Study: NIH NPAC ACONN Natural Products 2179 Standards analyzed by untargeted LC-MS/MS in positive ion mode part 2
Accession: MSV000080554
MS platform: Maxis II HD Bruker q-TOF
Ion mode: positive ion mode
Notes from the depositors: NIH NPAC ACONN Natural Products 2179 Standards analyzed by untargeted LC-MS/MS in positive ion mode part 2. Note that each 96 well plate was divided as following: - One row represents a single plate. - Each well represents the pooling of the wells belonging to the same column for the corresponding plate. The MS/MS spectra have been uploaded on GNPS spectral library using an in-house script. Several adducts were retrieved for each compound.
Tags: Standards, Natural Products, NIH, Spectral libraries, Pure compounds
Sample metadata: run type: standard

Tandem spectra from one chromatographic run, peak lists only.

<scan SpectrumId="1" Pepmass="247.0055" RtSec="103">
<moz>90.904 108.913 109.978 125.003 125.972 126.921 140.998 143.014 143.984 153.897 157.017 159.007 167.997 168.917 168.991 171.905 186.928 187.002 204.937</moz>
<I>21 5 3 32 5 5 10 35 30 13 4 100 3 28 28 48 53 55 7</I>
</scan>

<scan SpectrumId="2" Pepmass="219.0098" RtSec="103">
<moz>78.994 79.056 80.992 95.007 99.004 110.986 118.946 119.007 120.990 122.992 125.970 137.013 140.010 140.996 142.974 143.933 143.955 143.986 158.951 159.008 161.007 163.991 168.952 176.984 200.052 219.009</moz>
<I>6 4 7 7 11 9 4 4 6 11 4 7 12 40 5 10 4 38 10 100 4 9 9 4 4 8</I>
</scan>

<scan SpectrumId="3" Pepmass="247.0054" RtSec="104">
<moz>78.996 79.023 87.905 90.903 94.989 95.011 99.006 108.914 117.013 124.084 125.000 126.925 127.985 140.997 143.011 143.982 153.893 159.007 160.013 166.996 168.917 168.992 171.904 186.927 187.002 188.930 189.915 204.936</moz>
<I>4 6 8 8 4 4 8 17 5 7 11 7 8 20 53 36 23 100 5 5 34 57 67 71 76 4 25 10</I>
</scan>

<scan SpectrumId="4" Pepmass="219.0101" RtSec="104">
<moz>78.998 97.005 99.006 110.988 117.055 120.980 122.984 129.029 130.066 132.058 132.077 140.997 143.071 143.983 146.062 147.069 150.003 158.954 159.007 160.951 160.975 161.009 161.992 163.986 179.021 192.971 201.012 217.020</moz>
<I>5 15 11 4 4 5 6 5 8 5 9 9 6 32 5 14 4 6 100 4 3 7 4 5 8 7 5 7</I>
</scan>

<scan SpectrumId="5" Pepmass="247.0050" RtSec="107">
<moz>87.907 90.902 97.006 97.930 108.915 109.978 121.029 124.999 140.997 142.982 143.012 143.984 150.947 153.897 159.008 160.000 168.917 168.993 171.906 172.904 185.006 186.928 187.003 188.927 189.916 203.952 204.937 205.936</moz>
<I>5 22 6 4 12 7 18 19 28 5 37 40 4 37 98 6 40 53 59 9 7 91 100 5 34 5 5 4</I>
</scan>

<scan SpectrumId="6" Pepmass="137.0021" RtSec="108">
<moz>77.987 86.002 86.024 86.992 87.994 90.001 95.009 95.998 104.014 105.019 108.012 116.006 116.990 125.010</moz>
<I>12 28 4 49 5 4 100 56 46 5 3 12 4 9</I>
</scan>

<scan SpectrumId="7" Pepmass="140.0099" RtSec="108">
<moz>78.996 79.020 80.986 88.990 89.986 90.987 97.008 98.014 99.003 101.994 102.977 104.958 108.995 109.015 110.009 117.000 118.996 124.965 125.002 125.955 126.999 127.968</moz>
<I>36 8 9 9 10 5 100 8 53 12 7 6 6 11 25 6 15 42 12 6 6 6</I>
</scan>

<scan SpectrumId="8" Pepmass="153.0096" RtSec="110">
<moz>78.997 79.020 88.992 97.007 100.005 104.963 104.994 106.975 108.990 109.012 115.023 118.018 122.971 123.010 123.979 132.015 138.933 138.998 140.007 140.980 141.016 141.989 145.979 150.954</moz>
<I>37 18 19 100 4 5 27 9 10 10 3 11 9 17 8 4 4 8 4 25 28 22 4 10</I>
</scan>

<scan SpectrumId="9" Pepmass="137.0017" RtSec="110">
<moz>69.985 76.999 77.017 77.988 78.997 80.009 85.909 86.001 86.992 87.927 87.964 87.997 88.936 95.009 95.123 95.999 96.027 97.004 101.096 104.013 105.048 107.990 108.013 109.990 119.916</moz>
<I>4 5 4 21 4 5 4 21 58 12 4 10 5 100 6 56 6 6 6 49 4 6 8 6 3</I>
</scan>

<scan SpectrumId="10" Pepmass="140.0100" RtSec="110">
<moz>78.995 80.991 94.065 96.968 97.007 99.005 105.966 110.980 119.014 124.967 125.956</moz>
<I>13 11 9 5 100 21 5 4 4 13 8</I>
</scan>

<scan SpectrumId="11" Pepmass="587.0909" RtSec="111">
<moz>135.081 150.952 168.961 179.071 192.962 199.006 204.962 207.011 208.994 210.973 215.001 222.973 225.020 234.990 251.000 252.985 269.010 287.020 294.993 311.022 312.023 323.024 329.018 369.062 371.044 413.053 431.064 509.075</moz>
<I>19 9 8 14 15 14 9 10 10 10 7 9 25 25 12 10 22 10 22 100 11 12 25 10 18 25 40 8</I>
</scan>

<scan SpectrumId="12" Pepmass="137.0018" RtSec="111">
<moz>72.986 77.988 80.012 84.924 86.004 86.992 87.906 88.925 94.941 95.009 95.999 96.906 97.006 99.006 103.978 104.015 105.004 106.998 107.990 109.989 115.015 116.009 119.001 121.992 125.008</moz>
<I>4 39 5 5 16 47 4 3 5 100 64 4 19 9 4 34 4 5 4 4 4 9 5 4 4</I>
</scan>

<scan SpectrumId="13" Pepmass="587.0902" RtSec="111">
<moz>135.081 150.951 168.962 179.069 180.995 192.963 199.008 204.963 207.012 208.994 210.975 225.021 234.991 251.000 269.012 294.992 311.022 312.027 325.043 329.022 341.033 343.050 347.025 369.065 371.040 413.053 431.066 509.081</moz>
<I>30 13 13 9 12 16 11 15 10 12 13 23 22 13 27 31 100 9 8 28 9 11 12 19 10 32 29 13</I>
</scan>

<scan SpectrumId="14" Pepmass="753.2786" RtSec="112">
<moz>81.069 133.065 135.079 137.059 151.076 161.060 179.071 180.073 197.081 198.084 215.092</moz>
<I>3 17 15 5 11 20 100 9 36 7 24</I>
</scan>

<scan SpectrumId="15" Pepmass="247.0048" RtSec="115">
<moz>78.996 90.905 99.002 108.913 125.002 125.974 129.069 140.995 143.012 143.984 149.038 153.893 156.083 157.015 159.008 161.995 168.918 168.990 170.040 171.906 173.903 186.928 187.000 189.911</moz>
<I>4 17 4 11 34 13 8 23 64 28 6 45 4 4 100 6 32 27 4 24 6 64 48 10</I>
</scan>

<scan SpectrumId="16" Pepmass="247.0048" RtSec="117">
<moz>90.904 99.003 108.914 125.003 125.974 129.070 140.996 141.998 143.012 143.983 153.894 154.065 155.063 156.081 159.007 168.916 168.992 171.906 177.022 186.928 187.003 188.924 189.916 204.934 230.082</moz>
<I>11 8 7 21 7 3 23 3 47 27 27 6 5 4 100 20 35 37 5 56 56 3 7 6 4</I>
</scan>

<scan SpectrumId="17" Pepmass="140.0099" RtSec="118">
<moz>70.963 76.960 78.997 79.053 80.992 81.057 90.979 94.029 97.007 99.003 106.953 108.970 108.991 110.011 112.042 117.012 118.018 119.014 122.988 124.965 125.970 127.110 127.953 140.013</moz>
<I>7 6 47 8 44 5 9 5 51 100 6 6 10 9 6 8 12 9 16 55 11 5 14 10</I>
</scan>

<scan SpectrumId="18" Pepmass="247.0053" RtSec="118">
<moz>80.991 87.906 90.902 97.012 108.914 109.972 123.003 125.001 125.971 126.926 129.075 140.998 143.011 143.983 145.008 153.895 159.006 168.917 168.993 170.971 171.904 171.979 172.903 186.930 187.002 188.005 189.917 204.937</moz>
<I>4 4 14 3 8 4 4 32 7 6 4 14 47 44 3 22 100 22 15 3 42 4 3 73 68 3 7 11</I>
</scan>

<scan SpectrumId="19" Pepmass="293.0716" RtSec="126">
<moz>81.069 91.056 95.048 98.976 105.035 105.069 107.047 107.087 109.065 110.068 116.966 116.986 133.063 134.996 139.041 151.078 152.081 153.010 158.994 161.058 172.952 175.156 176.991 179.072 180.073 195.003 213.006 237.009</moz>
<I>16 8 11 100 20 11 20 10 41 12 10 63 16 38 6 13 9 14 7 6 13 7 41 97 7 84 7 16</I>
</scan>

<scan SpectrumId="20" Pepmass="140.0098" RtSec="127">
<moz>76.966 78.998 79.998 80.985 88.996 93.967 97.009 99.003 105.966 110.010 110.985 115.019 117.010 118.982 122.988 123.978 124.962 125.002 125.955 131.999 133.942</moz>
<I>8 8 6 7 14 5 100 64 6 9 6 5 8 6 4 7 23 4 10 5 3</I>
</scan>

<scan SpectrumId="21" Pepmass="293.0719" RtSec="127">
<moz>91.053 95.049 98.976 116.987 121.031 123.080 134.036 134.994 137.061 148.954 152.993 154.989 160.068 165.091 165.917 172.955 172.989 174.960 174.979 176.991 179.070 190.970 195.002 213.011 215.260 231.031 243.054 291.292</moz>
<I>11 10 100 57 9 14 9 17 21 12 11 13 9 10 14 10 43 10 10 14 92 12 26 21 11 12 9 9</I>
</scan>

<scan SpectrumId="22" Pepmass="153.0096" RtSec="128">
<moz>72.987 78.013 78.996 79.019 80.021 87.907 88.020 88.994 90.980 97.007 101.014 104.996 108.988 109.011 110.017 118.014 122.968 123.006 132.950 139.002 140.981 141.016 141.985 143.968</moz>
<I>4 4 44 5 4 4 4 11 12 100 21 4 3 10 11 7 10 20 3 7 25 17 15 5</I>
</scan>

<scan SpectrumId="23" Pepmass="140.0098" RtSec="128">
<moz>78.955 78.995 79.022 80.024 80.992 88.992 92.990 97.007 98.974 99.003 101.002 106.954 106.991 110.012 113.016 118.997 122.933 124.966 125.002 126.962</moz>
<I>6 5 6 30 25 11 12 100 15 41 5 11 10 9 4 17 5 50 26 7</I>
</scan>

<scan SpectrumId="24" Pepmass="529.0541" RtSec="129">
<moz>152.992 154.983 207.069 211.096 214.981 253.101 269.025 271.048 280.023 282.093 285.060 289.062 295.032 298.031 298.084 303.081 304.079 309.059 312.057 313.052 327.075 330.070 345.086 409.047 427.060 451.042 469.056 470.058</moz>
<I>12 12 9 18 9 12 10 17 9 9 21 17 14 12 10 51 10 12 9 12 59 17 23 35 43 11 100 21</I>
</scan>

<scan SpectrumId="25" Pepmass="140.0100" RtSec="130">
<moz>76.962 78.963 78.996 79.985 80.989 81.018 88.992 90.989 91.995 95.011 97.008 99.004 101.991 102.971 104.958 106.994 108.965 110.006 114.989 115.011 117.013 118.991 120.990 124.941 124.965 126.982 129.970 131.994</moz>
<I>13 7 18 22 50 19 8 23 16 11 100 77 19 10 4 23 8 11 8 11 7 12 4 7 15 10 8 9</I>
</scan>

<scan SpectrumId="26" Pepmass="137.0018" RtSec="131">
<moz>76.997 77.987 86.003 86.992 87.998 95.009 95.999 97.007 104.015 105.006 108.012 116.007 125.011</moz>
<I>6 34 17 67 6 100 65 7 34 7 4 11 4</I>
</scan>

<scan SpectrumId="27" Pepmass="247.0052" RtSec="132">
<moz>90.904 125.002 125.975 126.927 140.994 143.013 143.983 144.019 153.893 158.971 159.008 168.916 168.992 171.905 171.986 186.927 187.003 188.005 189.918 204.941</moz>
<I>16 24 8 8 9 41 26 5 13 4 100 33 34 31 4 46 47 5 11 9</I>
</scan>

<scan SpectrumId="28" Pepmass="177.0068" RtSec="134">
<moz>77.992 78.991 86.003 86.991 87.997 95.010 96.005 97.004 104.015 105.014 107.999 108.996 116.006 117.003 118.001 125.010 126.008 146.009 147.007</moz>
<I>7 4 33 17 6 100 33 10 60 15 4 9 24 16 11 14 11 5 10</I>
</scan>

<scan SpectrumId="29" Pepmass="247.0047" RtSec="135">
<moz>90.900 90.988 99.002 108.916 110.912 125.001 125.973 135.922 140.995 141.021 143.012 143.985 153.895 159.008 168.918 168.991 171.903 173.903 185.934 186.929 187.002 189.912 204.936</moz>
<I>11 4 5 4 3 19 4 3 13 3 50 39 37 100 26 38 35 4 3 65 54 22 6</I>
</scan>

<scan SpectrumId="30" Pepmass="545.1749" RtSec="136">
<moz>121.029 122.033 161.073 163.084 173.070 191.084 227.105 251.105 269.114 287.125 305.134 347.127 389.132 407.143 425.157 426.159 527.166 545.181</moz>
<I>100 7 4 4 4 9 11 8 10 26 14 4 4 19 40 9 7 17</I>
</scan>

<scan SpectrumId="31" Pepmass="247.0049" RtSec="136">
<moz>87.903 90.903 92.897 97.002 108.914 112.923 118.914 125.001 125.972 140.999 143.012 143.984 148.053 153.895 158.015 158.970 159.007 160.014 161.992 168.917 168.993 171.904 171.978 186.928 187.003 187.934 189.913 204.940</moz>
<I>4 15 6 4 10 3 3 46 8 24 49 42 3 33 4 5 100 4 4 33 26 54 5 90 63 5 10 8</I>
</scan>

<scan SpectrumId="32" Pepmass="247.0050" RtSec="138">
<moz>90.903 125.002 125.974 126.924 140.997 143.011 143.984 153.894 159.007 168.918 168.991 171.905 171.981 186.928 187.003 189.915</moz>
<I>11 23 3 4 16 31 20 19 100 24 25 33 3 63 47 13</I>
</scan>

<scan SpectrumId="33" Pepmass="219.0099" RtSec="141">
<moz>80.986 97.008 99.005 125.973 140.995 143.927 143.984 150.007 158.831 158.954 159.007 160.998 174.951 178.946 201.001 219.012</moz>
<I>3 9 16 6 14 5 33 6 5 11 100 4 3 3 8 19</I>
</scan>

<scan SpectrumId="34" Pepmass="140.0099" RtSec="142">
<moz>78.966 78.995 79.012 80.993 94.950 97.006 99.003 101.002 103.998 104.958 111.993 117.012 120.024 120.987 124.957 125.973 127.949 131.993</moz>
<I>17 15 12 45 15 100 79 5 10 14 10 9 11 8 12 18 6 12</I>
</scan>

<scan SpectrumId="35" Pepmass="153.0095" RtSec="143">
<moz>74.929 78.996 79.020 88.972 88.992 90.946 97.007 101.016 102.011 104.994 105.966 109.012 110.001 110.020 111.944 114.001 117.000 118.014 118.984 122.966 123.009 138.953 139.003 139.931 140.980 141.017 141.989 150.964</moz>
<I>6 53 11 8 12 7 100 13 6 10 6 9 5 15 6 5 5 15 5 8 20 9 8 5 14 22 20 10</I>
</scan>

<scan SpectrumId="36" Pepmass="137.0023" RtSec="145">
<moz>76.999 77.985 78.994 86.003 86.993 87.928 87.995 95.009 95.998 97.000 104.014 108.012 116.007</moz>
<I>4 18 6 29 83 3 6 100 88 8 57 10 13</I>
</scan>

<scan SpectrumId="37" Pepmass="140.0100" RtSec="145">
<moz>78.993 80.992 88.988 90.993 97.008 97.994 99.004 102.000 108.968 109.963 110.009 115.017 117.017 119.019 122.954 123.978 124.946 124.965</moz>
<I>15 9 7 12 100 10 34 16 7 14 33 9 9 17 14 9 7 39</I>
</scan>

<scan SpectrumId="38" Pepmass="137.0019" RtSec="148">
<moz>76.996 77.987 86.003 86.993 95.010 95.999 102.952 104.014 116.004 117.001 120.973 125.014</moz>
<I>3 26 28 100 80 91 7 51 11 3 4 6</I>
</scan>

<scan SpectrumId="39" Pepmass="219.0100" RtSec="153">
<moz>78.985 81.070 98.979 99.003 108.978 118.036 120.939 122.982 124.934 132.960 135.114 140.995 141.954 142.973 143.932 143.983 145.956 145.983 157.010 158.952 159.007 164.979 174.924</moz>
<I>4 3 4 15 4 4 3 6 3 3 4 17 4 4 4 43 3 3 3 5 100 4 4</I>
</scan>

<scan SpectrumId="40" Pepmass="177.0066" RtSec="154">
<moz>76.997 77.989 86.003 86.992 88.003 91.057 95.009 96.006 97.003 104.015 105.013 107.001 108.995 116.005 117.004 118.002 125.010 126.011 146.007 147.007</moz>
<I>9 8 34 13 4 5 100 22 12 70 17 4 3 28 11 4 13 5 6 5</I>
</scan>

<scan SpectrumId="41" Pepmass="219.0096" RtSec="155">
<moz>78.997 97.008 97.988 99.004 107.072 107.951 117.070 125.965 128.037 140.998 141.997 143.932 143.983 145.928 145.980 148.121 152.961 155.974 158.954 158.978 159.007 161.006 161.952 173.132 194.047 201.002 219.008</moz>
<I>3 3 4 14 4 5 6 4 5 15 3 13 27 4 11 4 7 4 10 17 100 4 6 5 4 5 12</I>
</scan>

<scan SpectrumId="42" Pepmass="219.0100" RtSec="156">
<moz>90.978 99.003 117.018 119.001 120.985 122.986 125.970 134.952 140.994 142.969 143.984 144.963 145.974 150.953 150.999 158.958 159.007 160.005 174.967 200.994 209.023 219.008</moz>
<I>4 5 4 3 3 9 5 4 7 5 46 4 12 4 3 7 100 5 3 5 4 16</I>
</scan>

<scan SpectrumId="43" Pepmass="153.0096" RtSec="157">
<moz>72.938 74.918 78.995 79.020 81.001 88.987 90.928 97.008 100.996 101.014 104.995 106.975 108.959 108.992 109.012 110.019 118.016 123.008 125.952 132.016 139.003 140.980 141.016 141.988</moz>
<I>8 7 24 13 7 7 4 100 5 13 9 4 3 7 13 24 7 15 5 5 4 9 28 18</I>
</scan>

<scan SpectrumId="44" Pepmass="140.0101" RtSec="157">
<moz>76.962 78.996 80.024 80.989 88.992 90.994 97.007 99.003 106.950 110.008 117.012 118.018 118.992 120.990 124.969 125.971 126.982</moz>
<I>17 38 15 10 22 13 100 61 20 14 12 11 13 12 72 15 18</I>
</scan>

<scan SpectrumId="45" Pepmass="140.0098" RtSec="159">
<moz>69.981 78.998 79.014 80.993 88.993 96.004 97.007 98.976 99.003 103.982 106.016 107.962 108.993 110.006 115.051 117.013 124.964 125.978 127.988 128.999 137.944 140.009</moz>
<I>39 59 34 83 21 20 59 26 86 24 29 38 24 24 25 40 100 45 18 16 18 37</I>
</scan>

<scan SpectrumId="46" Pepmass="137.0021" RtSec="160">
<moz>76.998 77.987 78.013 78.994 86.003 86.993 87.929 88.991 95.010 95.999 97.004 104.014 106.997 108.011 116.003</moz>
<I>3 28 3 4 18 100 6 5 72 64 12 30 4 5 6</I>
</scan>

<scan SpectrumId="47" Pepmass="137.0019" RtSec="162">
<moz>76.998 77.987 86.002 86.993 87.928 88.000 95.009 95.999 97.004 104.014 105.004 116.006 118.948</moz>
<I>11 21 43 79 5 5 100 85 10 44 3 13 6</I>
</scan>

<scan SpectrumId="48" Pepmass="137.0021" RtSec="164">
<moz>72.944 76.997 77.987 86.002 86.066 86.971 86.993 87.927 95.010 95.999 97.004 99.007 104.015 105.002 113.020 116.005 116.997 120.965</moz>
<I>3 5 22 45 4 5 57 13 100 81 9 3 37 4 3 7 3 6</I>
</scan>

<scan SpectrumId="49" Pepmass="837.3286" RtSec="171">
<moz>71.049 85.028 111.044 129.056 203.022 213.006 219.018 231.017 237.030 240.057 279.037 335.028 369.068 386.119 387.120 395.051 395.121 413.059 463.112 481.128 539.135 555.163 625.164 626.167 629.289 629.782 798.329 798.828</moz>
<I>10 29 12 11 12 9 13 14 11 21 14 21 14 64 12 16 100 11 12 9 18 13 34 11 25 10 20 24</I>
</scan>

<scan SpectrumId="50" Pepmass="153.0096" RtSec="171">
<moz>78.951 78.995 79.019 88.970 89.901 90.930 90.978 92.943 97.008 101.018 104.992 108.957 110.018 118.016 122.922 122.939 123.006 126.975 132.014 132.922 137.020 139.003 140.977 141.019 141.987 142.990 145.936</moz>
<I>5 36 11 12 7 13 9 7 100 7 5 10 25 12 7 6 7 10 9 12 5 16 5 24 6 4 6</I>
</scan>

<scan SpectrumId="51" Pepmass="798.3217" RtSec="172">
<moz>71.050 83.046 85.027 97.027 111.044 115.041 143.000 145.050 170.996 172.996 185.009 203.026 219.025 231.016 240.055 279.038 305.057 322.097 333.047 335.026 386.116 387.114 395.049 395.122 481.125 539.146 625.168 629.794</moz>
<I>27 24 23 19 34 19 25 42 21 34 20 35 22 53 25 23 22 32 26 28 91 20 26 81 50 19 100 21</I>
</scan>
